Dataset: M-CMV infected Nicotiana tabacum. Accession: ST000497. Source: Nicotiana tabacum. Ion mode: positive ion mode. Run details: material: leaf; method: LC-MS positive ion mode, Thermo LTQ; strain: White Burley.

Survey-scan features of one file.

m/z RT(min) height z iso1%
129.1 6.07 1.1e4 - -
235.1 6.07 1.1e4 - -
712.5 6.07 1.1e4 - -
336.5 6.08 5.5e4 - -
817.8 6.08 4.6e4 1 70
909.9 6.08 2.9e4 - -
337.5 6.08 2.6e4 1 29
902.4 6.08 2.4e4 - -
870.1 6.08 2.4e4 - -
856.9 6.08 2.2e4 1 66
358.5 6.08 1.9e4 - -
927.8 6.08 1.8e4 1 78
884.8 6.08 1.7e4 - -
784.6 6.08 1.6e4 - -
923.0 6.08 1.5e4 - -
837.8 6.08 1.5e4 - -
656.5 6.08 1.3e4 - -
869.1 6.08 1.2e4 - -
889.9 6.08 4.8e4 - -
825.9 6.08 4.2e4 - -
180.8 6.08 4.0e4 - -
907.0 6.08 3.8e4 1 84
817.1 6.08 3.6e4 - -
770.0 6.08 3.4e4 - -
984.9 6.08 3.1e4 1 54
911.0 6.08 2.7e4 - -
201.0 6.08 2.6e4 - -
462.5 6.08 2.4e4 - -
902.9 6.08 2.3e4 - -
912.9 6.08 2.2e4 - -
606.9 6.08 1.6e4 - -
996.9 6.08 1.6e4 - -
933.6 6.08 1.5e4 - -
865.7 6.08 1.5e4 - -
839.0 6.08 1.4e4 - -
761.9 6.08 1.3e4 - -
853.8 6.08 1.3e4 - -
791.1 6.08 1.3e4 - -
987.7 6.08 1.2e4 - -
972.3 6.08 1.1e4 - -
951.8 6.09 4.7e4 1 76
850.7 6.09 4.6e4 1 62
742.6 6.09 4.6e4 1 71
924.9 6.09 3.5e4 1 47
923.9 6.09 3.4e4 - -
876.4 6.09 3.4e4 1 71
918.6 6.09 3.4e4 - -
963.9 6.09 3.3e4 1 57
887.8 6.09 3.3e4 - -
937.7 6.09 3.2e4 - -
703.7 6.09 3.1e4 - -
885.8 6.09 3.0e4 1 88
979.9 6.09 2.9e4 1 58
975.7 6.09 2.5e4 - -
955.9 6.09 2.4e4 1 53
721.8 6.09 2.4e4 1 36
970.7 6.09 2.4e4 - -
766.0 6.09 2.3e4 - -
684.5 6.09 2.2e4 - -
532.2 6.09 1.9e4 1 52
210.2 6.09 1.9e4 - -
997.9 6.09 1.8e4 1 93
842.7 6.09 1.8e4 - -
972.7 6.09 1.6e4 1 82
605.7 6.09 1.6e4 - -
833.9 6.09 1.6e4 - -
974.6 6.09 1.6e4 - -
844.7 6.09 1.5e4 - -
353.5 6.09 1.3e4 - -
920.9 6.09 1.3e4 - -
694.8 6.09 1.3e4 - -
323.0 6.09 1.3e4 - -
184.3 6.09 1.2e4 - -
675.8 6.09 1.2e4 - -
894.2 6.09 1.2e4 - -
208.2 6.09 1.2e4 - -
764.0 6.09 1.2e4 - -
995.9 6.09 1.2e4 - -
935.9 6.10 3.7e4 1 36
706.8 6.10 3.1e4 - -
978.5 6.10 2.6e4 - -
639.6 6.10 2.5e4 - -
705.8 6.10 2.4e4 - -
683.6 6.10 2.3e4 - -
629.6 6.10 2.0e4 - -
633.6 6.10 1.8e4 - -
767.5 6.10 1.8e4 - -
754.8 6.10 1.8e4 - -
642.3 6.10 1.4e4 - -
829.7 6.10 1.4e4 - -
782.1 6.10 1.3e4 1 79
859.7 6.10 1.3e4 - -
780.6 6.10 3.4e4 - -
863.0 6.10 3.1e4 1 69
628.9 6.10 2.9e4 - -
440.4 6.10 2.4e4 - -
860.7 6.10 2.3e4 1 81
899.8 6.10 1.5e4 - -
867.7 6.10 1.4e4 - -
946.2 6.10 1.3e4 - -
